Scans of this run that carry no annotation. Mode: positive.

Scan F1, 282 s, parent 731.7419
Peak	Product m/z	Relative intensity
1	284.2771	11
2	366.3617	100
3	367.3650	27
4	368.3681	3

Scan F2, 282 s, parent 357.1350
Peak	Product m/z	Relative intensity
1	87.9775	5
2	111.0074	2
3	119.0471	2
4	153.0581	2
5	179.0759	2
6	301.1277	2
7	357.1347	100

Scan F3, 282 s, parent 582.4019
Peak	Product m/z	Relative intensity
1	58.9980	1
2	115.0716	1
3	133.0517	1
4	134.0237	1
5	135.0768	1
6	149.0631	1
7	173.1262	3
8	174.1309	2
9	177.0585	2
10	191.0792	2
11	216.1142	6
12	217.1207	3
13	218.1292	9
14	219.1313	3
15	220.1359	1
16	223.0752	1
17	313.1892	1
18	315.1653	2
19	325.1609	1
20	366.3618	12
21	367.3636	4
22	445.2967	1
23	487.3250	2
24	558.0127	2
25	579.4267	1
26	579.4692	2
27	580.4337	1
28	582.4025	100

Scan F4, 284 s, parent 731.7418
Peak	Product m/z	Relative intensity
1	184.0450	5
2	199.9391	16
3	284.2747	10
4	366.3612	100
5	367.3655	30
6	368.3708	4

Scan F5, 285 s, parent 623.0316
Peak	Product m/z	Relative intensity
1	329.9470	4
2	331.9396	9
3	351.9485	6
4	393.9584	15
5	413.9686	11
6	415.9642	12
7	455.9799	16
8	457.9778	4
9	475.9895	16
10	477.9826	28
11	478.9848	6
12	540.0024	83
13	541.0034	10
14	558.0121	30
15	621.4308	4
16	623.0311	100

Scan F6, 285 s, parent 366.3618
Peak	Product m/z	Relative intensity
1	88.0310	3
2	102.0501	3
3	165.9470	19
4	166.9551	20
5	199.9394	67
6	200.9420	4
7	201.9354	2
8	284.2773	100
9	285.2807	22
10	366.3625	18

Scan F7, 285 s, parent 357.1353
Peak	Product m/z	Relative intensity
1	87.9773	12
2	103.0373	2
3	109.0245	2
4	109.0618	2
5	121.0602	2
6	123.0431	2
7	125.0301	2
8	133.0634	3
9	135.0418	2
10	137.0618	2
11	142.9057	2
12	169.0537	2
13	177.0585	2
14	185.0786	2
15	209.0555	2
16	223.0720	1
17	228.9725	2
18	316.9141	3
19	336.9232	2
20	354.3481	2
21	355.1394	2
22	355.2765	5
23	357.1349	100

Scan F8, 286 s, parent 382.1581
Peak	Product m/z	Relative intensity
1	165.9472	20
2	166.9544	21
3	167.9543	3
4	168.9509	3
5	199.9394	100
6	200.9417	12
7	201.9351	13
8	340.3429	3

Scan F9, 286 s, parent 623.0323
Peak	Product m/z	Relative intensity
1	287.9297	5
2	289.9240	6
3	329.9469	4
4	331.9414	8
5	351.9513	5
6	393.9622	17
7	395.9545	4
8	413.9680	9
9	415.9642	11
10	455.9824	15
11	475.9883	18
12	477.9830	33
13	540.0013	95
14	541.0027	8
15	558.0117	26
16	623.0314	100

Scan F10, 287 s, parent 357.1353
Peak	Product m/z	Relative intensity
1	87.9773	16
2	95.0424	2
3	97.0207	2
4	103.0344	4
5	119.0441	2
6	123.0410	4
7	125.0203	2
8	142.9026	15
9	179.1161	2
10	209.0515	2
11	219.0772	2
12	274.1432	2
13	316.9105	4
14	334.9218	3
15	355.1389	10
16	355.2675	6
17	357.1348	100

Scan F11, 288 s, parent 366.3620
Peak	Product m/z	Relative intensity
1	86.0152	2
2	88.0324	3
3	95.0421	3
4	97.0602	3
5	102.0505	3
6	107.0465	2
7	109.0628	2
8	116.0680	2
9	121.0640	2
10	135.0815	3
11	139.0777	3
12	149.1008	2
13	165.9467	10
14	166.9550	10
15	179.9658	4
16	199.9399	38
17	200.9406	2
18	213.9565	9
19	284.2775	100
20	285.2807	25
21	364.3480	4
22	366.3607	25

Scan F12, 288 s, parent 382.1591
Peak	Product m/z	Relative intensity
1	97.0232	6
2	109.0245	10
3	123.0422	3
4	165.9474	28
5	166.9549	24
6	167.9455	3
7	199.9395	100
8	200.9417	9
9	201.9354	12

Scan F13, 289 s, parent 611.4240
Peak	Product m/z	Relative intensity
1	115.0732	2
2	167.9636	4
3	173.1240	5
4	174.1260	1
5	185.1042	1
6	231.1758	1
7	311.2004	1
8	357.1331	1
9	448.2245	2
10	609.2875	1
11	609.3406	4
12	609.4237	1
13	609.4692	1
14	611.4234	100

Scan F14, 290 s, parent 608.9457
Peak	Product m/z	Relative intensity
1	80.9864	9
2	115.0730	69
3	117.0526	32
4	123.0043	11
5	173.1237	100
6	174.1263	10
7	185.1069	18
8	231.1750	21
9	243.1537	8
10	255.1376	8
11	311.2077	11
12	347.2722	8
13	371.2270	9
14	429.2728	9
15	439.1973	10
16	443.3310	9
17	445.3047	10
18	487.3220	12
19	495.2601	13
20	543.3873	13
21	607.3448	11
22	607.3922	8
23	607.4358	11

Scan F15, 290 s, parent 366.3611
Peak	Product m/z	Relative intensity
1	102.0482	2
2	123.0038	2
3	124.9821	3
4	135.0461	2
5	165.9465	4
6	166.9546	4
7	179.0394	2
8	179.9656	6
9	180.9715	5
10	199.9385	16
11	213.9580	15
12	284.2771	100
13	285.2803	19
14	364.2979	2
15	364.3416	2
16	366.3620	18

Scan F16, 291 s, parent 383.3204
Peak	Product m/z	Relative intensity
1	95.0427	6
2	97.0224	21
3	105.0286	3
4	109.0243	42
5	109.0613	4
6	110.0274	3
7	119.0473	3
8	121.0639	3
9	123.0426	9
10	133.0663	3
11	135.0817	3
12	145.0679	3
13	147.0835	4
14	159.0841	4
15	161.1010	3
16	165.9467	26
17	166.9552	28
18	167.9422	3
19	179.9646	3
20	199.1228	3
21	199.9394	100
22	200.9426	13
23	201.9368	18
24	213.9560	3
25	298.2950	12
26	299.2958	13
27	381.3845	5
28	383.3214	6

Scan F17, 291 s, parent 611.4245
Peak	Product m/z	Relative intensity
1	115.0724	2
2	167.9635	2
3	173.1246	4
4	231.1699	2
5	289.2184	1
6	293.1169	1
7	355.1393	2
8	357.1334	1
9	371.2300	1
10	383.1311	2
11	384.1321	1
12	387.2643	1
13	429.2681	1
14	439.1973	14
15	440.1984	4
16	441.2001	1
17	445.3047	1
18	448.2315	1
19	495.2628	10
20	496.2656	4
21	551.3305	8
22	552.3309	2
23	573.3102	3
24	574.3112	1
25	609.3410	5
26	609.4024	1
27	609.4450	1
28	611.4233	100

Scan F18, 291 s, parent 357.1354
Peak	Product m/z	Relative intensity
1	69.0197	4
2	87.9774	18
3	95.0456	5
4	103.0349	5
5	107.0450	3
6	109.0601	4
7	111.0414	3
8	119.0484	6
9	127.0355	4
10	137.0594	3
11	142.9042	78
12	144.9034	6
13	147.0826	3
14	160.9175	8
15	169.0540	3
16	175.0812	4
17	215.0891	3
18	256.2423	4
19	275.1768	7
20	315.1812	3
21	316.2021	3
22	336.9225	3
23	354.3629	4
24	355.1403	97
25	355.2215	3
26	355.2697	15
27	355.3649	5
28	357.1349	100

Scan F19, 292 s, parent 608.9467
Peak	Product m/z	Relative intensity
1	115.0741	11
2	124.0488	3
3	137.0620	4
4	173.1234	29
5	185.1094	4
6	211.0707	4
7	231.1690	8
8	289.2218	6
9	311.1379	5
10	327.0606	6
11	353.1833	3
12	355.1395	4
13	371.2294	4
14	383.1274	19
15	427.3028	4
16	429.2947	4
17	439.1968	100
18	440.1957	15
19	445.3005	4
20	447.2898	4
21	495.2599	64
22	496.2665	19
23	551.3233	48
24	552.3320	14
25	553.3326	3
26	579.9250	4
27	607.2834	4
28	607.3308	4

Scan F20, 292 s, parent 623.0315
Peak	Product m/z	Relative intensity
1	289.9274	6
2	290.9103	4
3	329.9454	4
4	331.9381	8
5	333.9335	4
6	351.9473	8
7	353.9396	4
8	373.9545	4
9	393.9599	23
10	413.9669	11
11	415.9629	10
12	455.9809	19
13	457.9757	6
14	475.9873	19
15	477.9834	35
16	478.9819	5
17	540.0015	90
18	541.0054	12
19	558.0140	32
20	623.0320	100

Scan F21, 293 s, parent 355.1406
Peak	Product m/z	Relative intensity
1	86.0533	7
2	87.9771	6
3	95.0427	4
4	101.0533	2
5	103.0344	6
6	113.0211	2
7	142.9043	53
8	200.2068	2
9	275.1741	5
10	352.3450	100
11	353.3490	73
12	355.1395	53

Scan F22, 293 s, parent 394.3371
Peak	Product m/z	Relative intensity
1	134.0608	13
2	135.0645	1
3	142.9044	1
4	199.9406	1
5	251.1469	1
6	312.3145	1
7	322.2381	9
8	323.2437	5
9	324.2473	1
10	355.1404	3
11	357.1364	1
12	392.3837	1
13	394.3368	100

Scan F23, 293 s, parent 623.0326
Peak	Product m/z	Relative intensity
1	289.9267	5
2	329.9422	4
3	331.9378	8
4	351.9464	8
5	353.9427	4
6	393.9602	18
7	395.9589	4
8	413.9685	11
9	415.9625	11
10	455.9800	14
11	457.9768	6
12	475.9878	20
13	477.9835	35
14	478.9817	4
15	540.0027	91
16	541.0053	11
17	558.0134	34
18	623.0322	100

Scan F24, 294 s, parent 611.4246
Peak	Product m/z	Relative intensity
1	115.0428	7
2	116.0714	5
3	123.0033	6
4	123.0450	5
5	137.0213	8
6	173.1238	10
7	195.0738	5
8	197.0499	12
9	221.0948	5
10	267.1004	7
11	293.1498	5
12	313.1508	6
13	323.1238	7
14	355.1409	8
15	357.1386	7
16	365.1827	5
17	381.1864	5
18	394.3375	5
19	397.1825	7
20	443.3229	7
21	495.2546	6
22	563.3772	5
23	565.9102	5
24	580.9241	5
25	609.2598	5
26	609.3367	39
27	609.4662	6
28	611.4232	100

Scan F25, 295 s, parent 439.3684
Peak	Product m/z	Relative intensity
1	89.0145	1
2	95.0422	1
3	123.0039	1
4	123.0466	1
5	124.0490	2
6	135.0825	1
7	142.9039	1
8	149.0999	1
9	163.0438	1
10	173.0489	2
11	179.0371	1
12	181.0523	1
13	191.0455	1
14	193.0560	1
15	197.0529	1
16	209.0563	2
17	257.1842	1
18	266.0858	1
19	283.1027	1
20	309.2141	1
21	340.3452	4
22	355.1392	5
23	356.1424	2
24	357.1363	13
25	358.1331	1
26	437.2275	3
27	437.3823	2
28	439.3681	100

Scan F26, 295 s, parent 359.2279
Peak	Product m/z	Relative intensity
1	87.9769	12
2	95.0410	1
3	135.0807	1
4	137.0614	1
5	139.0772	1
6	144.8996	2
7	155.0774	1
8	283.0961	1
9	316.9173	2
10	357.1362	25
11	357.2453	1
12	357.2989	1
13	359.2295	100

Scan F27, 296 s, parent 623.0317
Peak	Product m/z	Relative intensity
1	289.9257	6
2	331.9433	12
3	340.3405	6
4	351.9486	7
5	364.3436	4
6	373.9530	4
7	393.9609	12
8	395.9590	5
9	413.9708	13
10	415.9627	14
11	455.9792	18
12	457.9764	7
13	475.9858	20
14	477.9839	32
15	478.9866	6
16	540.0028	88
17	541.0058	13
18	558.0135	30
19	621.4141	6
20	623.0334	100

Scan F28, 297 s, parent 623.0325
Peak	Product m/z	Relative intensity
1	287.9291	4
2	289.9259	5
3	331.9390	8
4	351.9471	8
5	353.9440	4
6	393.9612	17
7	413.9679	10
8	415.9650	11
9	455.9808	17
10	457.9774	5
11	475.9860	18
12	477.9820	26
13	540.0024	88
14	541.0092	11
15	558.0141	25
16	623.0325	100

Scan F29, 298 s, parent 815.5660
Peak	Product m/z	Relative intensity
1	81.0248	3
2	99.0385	4
3	115.0373	4
4	117.0524	4
5	123.0035	4
6	145.0882	3
7	157.0907	4
8	175.1014	6
9	186.0961	6
10	209.0519	3
11	215.1198	4
12	234.1525	2
13	291.1993	3
14	331.1931	3
15	389.2338	3
16	447.2864	4
17	448.2904	3
18	505.3272	7
19	563.3723	4
20	621.4131	5
21	679.4633	7
22	737.5133	4
23	738.5025	3
24	795.5491	3
25	813.4047	4
26	813.4548	4
27	813.6003	4
28	815.5640	100

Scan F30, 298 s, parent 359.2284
Peak	Product m/z	Relative intensity
1	87.9759	3
2	95.0431	1
3	109.0619	1
4	127.0059	1
5	161.0605	1
6	175.0835	2
7	283.0958	1
8	283.2464	2
9	304.1888	1
10	316.9161	2
11	331.1996	1
12	357.1381	12
13	359.2292	100

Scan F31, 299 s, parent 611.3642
Peak	Product m/z	Relative intensity
1	367.1346	3
2	387.1035	9
3	388.1063	2
4	443.1694	35
5	444.1750	9
6	448.2281	2
7	499.2346	100
8	500.2389	40
9	501.2428	7
10	555.3004	26
11	556.3030	11
12	557.3092	2
13	609.3404	4
14	611.3616	6

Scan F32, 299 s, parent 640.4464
Peak	Product m/z	Relative intensity
1	115.0727	3
2	117.0529	2
3	131.0345	1
4	173.1235	3
5	174.1263	1
6	185.1082	1
7	214.1290	1
8	219.1586	1
9	231.1730	2
10	237.0905	1
11	289.2342	1
12	329.1392	1
13	347.2647	1
14	371.1543	1
15	371.2323	1
16	427.2968	1
17	429.2715	1
18	447.3303	1
19	563.3769	1
20	637.3665	1
21	637.5003	1
22	638.3755	1
23	640.4445	100

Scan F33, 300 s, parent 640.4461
Peak	Product m/z	Relative intensity
1	115.0721	3
2	117.0520	1
3	173.1228	4
4	174.1296	1
5	185.1050	1
6	214.1293	1
7	231.1732	2
8	237.0910	1
9	369.2498	1
10	429.2821	1
11	447.2902	1
12	561.3920	1
13	621.4047	1
14	637.4965	1
15	638.5049	1
16	640.4452	100

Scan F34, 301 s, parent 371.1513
Peak	Product m/z	Relative intensity
1	111.0402	6
2	123.0037	8
3	123.0427	13
4	125.0175	5
5	135.0784	6
6	137.0257	5
7	138.0252	5
8	139.0409	5
9	179.0736	6
10	181.0545	7
11	209.0526	5
12	221.0910	6
13	237.0866	5
14	281.1190	5
15	311.2753	4
16	368.4160	37
17	369.1830	7
18	369.2226	6
19	369.2872	13
20	369.4187	19
21	371.1531	100

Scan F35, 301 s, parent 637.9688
Peak	Product m/z	Relative intensity
1	115.0727	79
2	117.0536	38
3	133.0526	12
4	173.1240	100
5	174.1317	13
6	185.1048	16
7	214.1313	23
8	231.1703	40
9	233.1508	18
10	293.1203	18
11	295.1351	12
12	314.1781	12
13	329.1434	18
14	369.2443	16
15	383.1558	12
16	387.1858	12
17	429.2739	25
18	553.3813	13
19	601.4315	12
20	634.4713	14
21	635.2933	21
22	635.3513	12
23	635.3943	15
24	635.4523	26

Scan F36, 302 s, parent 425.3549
Peak	Product m/z	Relative intensity
1	71.0368	9
2	72.0414	4
3	81.0243	40
4	82.0261	3
5	85.0573	17
6	109.0250	32
7	109.0611	3
8	110.0291	3
9	123.0058	3
10	123.0786	3
11	127.0392	33
12	135.0819	3
13	139.0789	3
14	155.0379	100
15	156.0408	5
16	163.0384	3
17	173.0540	5
18	179.0386	4
19	193.0593	4
20	195.0717	5
21	203.0995	3
22	221.0947	3
23	237.0859	9
24	257.2072	5
25	383.1566	3
26	385.1720	5
27	422.3721	3
28	423.3582	6

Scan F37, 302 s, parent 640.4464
Peak	Product m/z	Relative intensity
1	89.0130	1
2	115.0710	3
3	173.1239	6
4	185.1071	1
5	197.0513	1
6	201.1598	1
7	231.1757	1
8	243.1060	1
9	307.1328	1
10	325.1532	1
11	337.1542	1
12	351.1257	1
13	371.1508	1
14	371.2350	1
15	543.3868	1
16	561.3948	2
17	637.3174	1
18	637.4125	1
19	637.5061	3
20	638.5043	1
21	638.5709	1
22	640.4460	100

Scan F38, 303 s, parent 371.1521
Peak	Product m/z	Relative intensity
1	81.0237	4
2	102.0876	5
3	107.0430	5
4	123.0052	4
5	123.0424	4
6	123.0786	5
7	135.0443	5
8	137.0625	4
9	211.1130	4
10	223.1443	4
11	237.0871	9
12	279.1029	5
13	368.3768	4
14	368.4131	27
15	369.2851	4
16	369.4154	20
17	371.1544	100

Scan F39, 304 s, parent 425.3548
Peak	Product m/z	Relative intensity
1	71.0376	11
2	81.0238	29
3	85.0560	19
4	109.0248	32
5	109.0610	4
6	110.0297	3
7	123.0034	3
8	123.0807	2
9	124.0504	2
10	127.0390	28
11	128.0411	3
12	155.0379	100
13	156.0423	8
14	167.9622	2
15	173.0496	3
16	179.0391	2
17	181.0540	2
18	257.2063	3
19	383.1516	3
20	385.1671	4
21	423.2244	2
22	423.3623	4

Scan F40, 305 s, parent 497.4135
Peak	Product m/z	Relative intensity
1	89.0165	3
2	97.0224	2
3	122.0566	3
4	123.0044	4
5	124.0520	3
6	133.0491	2
7	135.0812	2
8	155.0344	2
9	173.0388	2
10	179.0401	2
11	195.0730	3
12	209.0914	2
13	235.1026	2
14	237.0900	3
15	251.1060	3
16	253.1213	5
17	255.0989	2
18	267.1039	2
19	297.2238	30
20	298.2300	3
21	325.1491	2
22	351.1650	2
23	371.1571	3
24	494.4131	2
25	495.2394	3
26	495.4012	4
27	495.4335	5
28	497.4139	100

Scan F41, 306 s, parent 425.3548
Peak	Product m/z	Relative intensity
1	71.0372	8
2	81.0238	29
3	85.0564	18
4	95.0433	4
5	109.0250	37
6	109.0607	16
7	110.0275	3
8	121.0624	2
9	123.0791	20
10	124.0834	3
11	127.0383	38
12	133.0647	3
13	145.0679	3
14	147.0835	4
15	155.0384	100
16	156.0430	11
17	161.1008	5
18	162.1063	3
19	167.9632	32
20	168.9637	4
21	173.0505	5
22	173.1024	9
23	175.1190	14
24	187.1170	3
25	201.1375	8
26	257.2062	25
27	258.2080	6
28	423.3533	4

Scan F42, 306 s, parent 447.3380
Peak	Product m/z	Relative intensity
1	83.0393	1
2	89.0167	2
3	95.0427	2
4	107.0452	2
5	109.0611	2
6	119.0496	2
7	121.0641	2
8	123.0423	2
9	123.0785	2
10	133.0634	2
11	137.0959	2
12	147.0809	2
13	148.9939	2
14	149.0982	2
15	151.0636	2
16	163.1165	2
17	167.9604	1
18	175.1172	2
19	177.1332	2
20	221.0913	2
21	297.2243	2
22	321.1866	6
23	395.3561	2
24	397.3748	2
25	429.3459	1
26	445.2164	1
27	445.3422	15
28	447.3385	100

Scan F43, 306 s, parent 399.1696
Peak	Product m/z	Relative intensity
1	97.0242	1
2	97.0557	1
3	123.0080	1
4	123.0429	1
5	133.0631	1
6	137.0585	1
7	142.9049	26
8	144.8939	1
9	147.0802	1
10	151.0814	1
11	160.9198	2
12	165.0588	1
13	169.0567	1
14	179.9604	2
15	185.0979	1
16	200.9384	1
17	209.0541	2
18	213.9562	2
19	237.0879	1
20	256.2443	2
21	267.1038	1
22	270.2549	1
23	275.1779	1
24	319.2052	7
25	320.2211	2
26	397.2909	1
27	399.1701	100

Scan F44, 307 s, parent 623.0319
Peak	Product m/z	Relative intensity
1	289.9258	5
2	290.9097	4
3	329.9441	5
4	331.9387	7
5	333.9386	4
6	351.9488	7
7	373.9518	5
8	393.9611	19
9	413.9669	11
10	415.9635	14
11	455.9809	14
12	457.9732	4
13	475.9876	17
14	477.9828	36
15	478.9857	3
16	540.0022	88
17	541.0062	11
18	558.0142	29
19	559.0211	4
20	623.0320	100

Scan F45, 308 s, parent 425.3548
Peak	Product m/z	Relative intensity
1	71.0370	13
2	81.0240	34
3	82.0285	3
4	85.0561	13
5	95.0432	2
6	109.0248	38
7	123.0041	2
8	123.0797	4
9	127.0384	32
10	128.0409	2
11	155.0383	100
12	156.0410	8
13	167.9644	5
14	173.0531	2
15	257.2049	4
16	423.3582	3

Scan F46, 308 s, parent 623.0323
Peak	Product m/z	Relative intensity
1	289.9276	5
2	331.9378	8
3	351.9471	6
4	393.9622	18
5	413.9683	10
6	415.9637	12
7	455.9816	15
8	457.9748	6
9	475.9884	14
10	477.9830	36
11	478.9849	6
12	540.0027	82
13	541.0059	10
14	558.0153	25
15	623.0308	100

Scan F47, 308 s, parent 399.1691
Peak	Product m/z	Relative intensity
1	95.0075	3
2	97.0214	3
3	103.0327	3
4	113.0240	2
5	115.0351	2
6	119.0462	2
7	121.0622	2
8	123.0022	3
9	123.0461	4
10	123.0797	3
11	124.0521	2
12	125.0594	2
13	135.0434	2
14	142.9046	25
15	145.0311	2
16	149.0995	3
17	163.0413	2
18	179.0770	2
19	180.9749	2
20	195.9938	2
21	213.9553	6
22	214.9576	3
23	237.0879	3
24	277.1218	2
25	319.2083	7
26	320.2060	2
27	397.2158	2
28	399.1691	100

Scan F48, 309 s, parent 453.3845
Peak	Product m/z	Relative intensity
1	97.0256	1
2	107.0461	1
3	109.0240	1
4	113.0183	1
5	119.0466	1
6	123.0030	1
7	123.0406	1
8	124.0495	2
9	149.0997	1
10	177.0979	1
11	179.0772	1
12	191.0410	1
13	191.0771	1
14	263.1029	1
15	271.1714	1
16	371.1503	16
17	372.1533	4
18	373.1509	2
19	389.1568	1
20	393.1930	1
21	412.1814	2
22	450.3731	1
23	451.2145	1
24	451.2927	1
25	451.3906	2
26	453.3846	100

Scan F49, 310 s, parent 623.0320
Peak	Product m/z	Relative intensity
1	287.9301	4
2	289.9265	4
3	290.9109	4
4	331.9403	10
5	351.9451	7
6	393.9598	18
7	413.9672	11
8	415.9642	9
9	455.9808	17
10	457.9746	6
11	475.9874	17
12	477.9826	31
13	478.9803	4
14	540.0026	84
15	541.0061	11
16	558.0145	28
17	623.0317	100

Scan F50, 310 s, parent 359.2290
Peak	Product m/z	Relative intensity
1	87.9777	16
2	95.0428	2
3	109.0624	2
4	123.0426	3
5	124.0443	2
6	128.9862	2
7	137.0634	1
8	139.0409	2
9	147.0879	2
10	203.0780	1
11	303.1897	2
12	316.9168	3
13	319.9149	1
14	334.9374	3
15	357.1341	2
16	357.2452	1
17	359.2285	100

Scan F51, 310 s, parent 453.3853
Peak	Product m/z	Relative intensity
1	81.0237	2
2	109.0269	2
3	109.0609	5
4	111.0050	2
5	121.0648	2
6	123.0416	5
7	124.0493	8
8	133.0666	2
9	149.0984	3
10	165.0603	2
11	168.1079	2
12	177.0576	2
13	181.0527	2
14	193.1001	2
15	194.0621	2
16	221.0893	2
17	237.0860	4
18	267.0981	2
19	323.1359	2
20	371.1523	30
21	372.1582	7
22	413.1012	3
23	450.3570	3
24	450.4031	5
25	451.2060	3
26	451.3029	2
27	451.3795	6
28	453.3843	100

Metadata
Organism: Pseudo-nitzschia multistriata
MS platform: impact HD
Study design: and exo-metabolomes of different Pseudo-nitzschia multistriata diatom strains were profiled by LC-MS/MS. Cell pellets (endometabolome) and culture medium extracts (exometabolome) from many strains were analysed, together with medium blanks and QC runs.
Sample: extract: methanol; C18 solid phase extraction; material: culture supernatant (exometabolome)
Study: Pseudo-nitzschia multistriata
Accession: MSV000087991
